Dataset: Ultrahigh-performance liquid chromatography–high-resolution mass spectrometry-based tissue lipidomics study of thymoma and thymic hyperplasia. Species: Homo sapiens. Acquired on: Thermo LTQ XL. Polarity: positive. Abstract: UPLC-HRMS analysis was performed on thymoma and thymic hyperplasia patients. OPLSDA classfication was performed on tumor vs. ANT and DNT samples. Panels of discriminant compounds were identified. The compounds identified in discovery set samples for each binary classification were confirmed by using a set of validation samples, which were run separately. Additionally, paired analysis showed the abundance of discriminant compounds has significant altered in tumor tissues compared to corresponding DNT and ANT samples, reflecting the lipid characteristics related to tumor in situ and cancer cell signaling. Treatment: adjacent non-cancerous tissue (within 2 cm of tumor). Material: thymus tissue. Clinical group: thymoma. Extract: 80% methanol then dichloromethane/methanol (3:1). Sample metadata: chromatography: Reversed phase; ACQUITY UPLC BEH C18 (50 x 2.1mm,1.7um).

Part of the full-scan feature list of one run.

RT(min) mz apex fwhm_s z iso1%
0.15 102.127 3.2e5 7 - -
0.15 132.101 1.1e5 18 - -
0.17 117.138 6.2e4 7 - -
0.21 102.127 3.0e5 5 - -
0.21 118.086 1.1e5 6 - -
0.21 113.107 4.1e4 6 - -
0.27 118.086 1.2e5 3 - -
0.33 113.107 4.1e4 23 - -
0.35 177.033 1.1e5 12 - -
0.37 121.122 5.2e4 9 - -
0.37 139.122 1.3e4 47 - -
0.38 102.127 3.5e5 8 - -
0.38 174.160 8.6e4 9 - -
0.42 102.127 3.4e5 5 - -
0.44 111.091 3.9e4 12 - -
0.46 102.127 4.0e5 12 - -
0.46 132.101 1.1e5 8 - -
0.46 174.160 9.5e4 16 - -
0.46 358.367 4.6e4 25 1 14
0.46 302.305 1.9e4 32 - -
0.54 118.086 1.4e5 25 - -
0.54 121.122 7.7e4 15 - -
0.54 117.138 6.5e4 12 - -
0.54 137.045 3.7e4 208 - -
0.54 162.112 3.1e4 6 - -
0.54 182.103 8.9e3 6 - -
0.54 204.122 7.8e3 5 - -
0.56 177.033 1.2e5 12 - -
0.56 116.081 9.1e3 10 - -
0.57 123.055 4.9e4 12 - -
0.59 145.169 9.8e4 33 1 4
0.61 177.033 1.2e5 24 - -
0.63 102.127 3.4e5 5 - -
0.63 113.070 9.2e3 191 - -
0.65 118.086 1.2e5 3 - -
0.65 145.169 1.1e5 27 1 3
0.65 460.267 1.1e4 21 - -
0.71 102.127 3.5e5 12 - -
0.71 113.107 4.1e4 13 - -
0.79 274.274 3.9e4 815 - -
0.82 302.305 2.4e4 14 1 10
0.86 102.127 3.8e5 5 - -
0.88 174.160 9.5e4 23 - -
0.88 116.143 4.4e4 63 - -
0.90 429.404 1.2e5 30 1 16
0.90 384.346 6.5e4 24 1 13
0.92 516.423 2.4e4 38 - -
0.94 121.122 8.9e4 8 - -
0.94 330.336 5.2e4 14 1 14
0.94 374.361 8.3e3 11 - -
0.96 102.127 3.9e5 11 - -
0.96 132.101 1.1e5 14 - -
0.96 103.122 3.7e4 34 - -
0.96 530.345 3.1e4 14 1 29
0.97 117.138 6.6e4 22 - -
1.01 123.055 5.0e4 32 - -
1.03 437.344 3.0e4 40 - -
1.09 102.127 3.7e5 6 - -
1.09 132.101 1.1e5 10 - -
1.09 116.143 4.3e4 52 - -
1.13 177.033 1.1e5 14 - -
1.18 118.086 1.3e5 35 - -
1.20 145.169 8.2e4 16 - -
1.22 123.055 4.7e4 17 - -
1.28 102.127 3.6e5 12 - -
1.28 132.101 1.1e5 10 - -
1.32 121.122 7.3e4 41 - -
1.34 177.033 1.1e5 10 1 4
1.41 102.127 3.2e5 5 - -
1.47 118.086 1.2e5 20 - -
1.57 174.160 9.2e4 6 - -
1.59 177.033 1.1e5 10 1 3
1.59 123.055 5.0e4 15 - -
1.63 102.127 3.5e5 8 - -
1.63 145.169 8.5e4 23 - -
1.63 171.149 4.9e4 117 - -
1.71 102.127 3.4e5 14 - -
1.71 118.086 1.2e5 4 - -
1.72 118.086 1.3e5 41 - -
1.72 117.138 6.8e4 6 - -
1.72 113.107 3.8e4 64 - -
1.74 177.033 1.2e5 7 - -
1.74 123.055 4.9e4 7 - -
1.88 123.055 4.7e4 9 - -
1.90 174.160 8.6e4 9 - -
1.90 117.138 6.1e4 5 - -
1.94 102.127 3.2e5 3 - -
1.94 177.033 1.1e5 21 - -
1.98 145.169 7.6e4 32 - -
2.00 102.127 3.3e5 12 - -
2.00 115.122 3.9e4 9 - -
2.08 102.127 3.0e5 7 - -
2.19 102.127 3.2e5 8 - -
2.19 121.122 5.0e4 14 - -
2.23 117.138 5.6e4 7 - -
2.25 177.033 1.1e5 5 - -
2.29 123.055 4.7e4 6 - -
2.37 102.127 3.2e5 22 - -
2.37 195.122 2.1e4 50 - -
2.39 145.169 6.8e4 5 - -
2.43 123.055 4.6e4 12 - -
2.45 117.138 6.1e4 11 - -
2.47 103.122 3.7e4 61 - -
2.48 102.127 3.4e5 7 - -
2.50 132.101 1.1e5 16 - -
2.50 177.033 1.1e5 15 - -
2.52 102.127 3.0e5 5 - -
2.68 145.169 7.1e4 6 - -
2.68 123.055 4.9e4 13 - -
2.70 132.101 1.1e5 25 - -
2.70 113.107 4.1e4 54 - -
2.72 117.138 5.6e4 9 - -
2.74 102.127 3.0e5 6 - -
2.76 117.138 6.0e4 7 - -
2.78 102.127 3.3e5 12 - -
2.78 111.091 3.5e4 135 - -
2.78 125.107 3.0e4 858 1 5
2.87 118.086 1.1e5 8 - -
2.87 113.107 3.9e4 7 - -
2.91 121.122 4.8e4 8 - -
2.93 102.127 3.1e5 7 - -
2.97 174.160 9.3e4 43 - -
2.97 117.138 6.5e4 14 - -
2.99 102.127 3.2e5 5 - -
2.99 118.086 1.2e5 12 - -
2.99 132.101 1.1e5 16 - -
3.03 102.127 3.3e5 7 - -
3.05 174.160 8.6e4 6 - -
3.05 104.070 3.4e4 109 - -
3.07 102.127 3.1e5 6 - -
3.09 177.033 1.2e5 27 - -
3.13 121.122 4.8e4 13 - -
3.15 102.127 3.1e5 7 - -
3.15 118.086 1.2e5 11 - -
3.19 145.169 7.7e4 29 - -
3.19 117.138 6.0e4 12 - -
3.21 102.127 3.3e5 15 - -
3.26 118.086 1.1e5 9 - -
3.28 171.149 4.6e4 14 - -
3.28 196.154 7.4e3 247 - -
3.30 132.101 1.1e5 22 - -
3.36 116.143 3.6e4 15 - -
3.38 121.122 5.0e4 15 - -
3.38 104.070 3.5e4 34 - -
3.44 118.086 1.1e5 6 - -
3.44 123.055 5.1e4 43 - -
3.50 174.160 9.2e4 24 - -
3.52 195.122 2.0e4 107 - -
3.54 145.169 6.9e4 7 - -
3.59 177.033 1.1e5 8 - -
3.59 132.101 1.1e5 6 - -
3.59 113.107 4.1e4 192 - -
3.61 102.127 3.4e5 16 - -
3.61 145.169 7.9e4 9 - -
3.63 121.122 5.0e4 21 - -
3.65 118.086 1.1e5 7 - -
3.73 102.127 3.2e5 5 - -
3.73 115.122 4.0e4 109 - -
3.75 118.086 1.2e5 13 - -
3.75 177.033 1.1e5 24 - -
3.75 145.169 7.5e4 21 - -
3.75 117.138 6.2e4 10 - -
3.81 102.127 3.4e5 12 - -
3.85 121.122 5.8e4 13 - -
3.87 132.101 1.1e5 12 - -
3.87 123.055 4.9e4 28 - -
3.94 102.127 3.2e5 5 - -
3.94 118.086 1.2e5 14 - -
3.98 102.127 3.4e5 10 - -
4.02 102.127 3.5e5 5 - -
4.02 132.101 1.1e5 14 - -
4.10 145.169 7.2e4 8 - -
4.14 102.127 3.6e5 9 - -
4.14 118.086 1.2e5 14 - -
4.14 177.033 1.1e5 8 - -
4.14 115.122 3.8e4 36 - -
4.17 118.086 1.1e5 8 - -
4.19 102.127 3.5e5 5 - -
4.19 117.138 5.6e4 15 - -
4.19 111.091 3.5e4 65 - -
4.19 104.070 3.0e4 44 - -
4.19 143.154 1.0e4 210 - -
4.21 102.127 3.6e5 7 - -
4.21 177.033 1.1e5 5 - -
4.21 121.122 7.3e4 17 - -
4.25 102.127 3.6e5 5 - -
4.29 118.086 1.1e5 6 - -
4.29 123.055 4.7e4 14 - -
4.31 145.169 7.8e4 10 - -
4.31 117.138 5.6e4 8 - -
4.33 174.160 9.4e4 16 - -
4.33 121.122 6.8e4 8 - -
4.33 195.122 1.9e4 24 - -
4.35 102.127 3.5e5 5 - -
4.42 102.127 3.7e5 7 - -
4.42 118.086 1.2e5 20 - -
4.44 177.033 1.1e5 5 - -
4.44 174.160 9.5e4 13 - -
4.50 177.033 1.1e5 27 - -
4.50 111.091 3.2e4 145 1 4
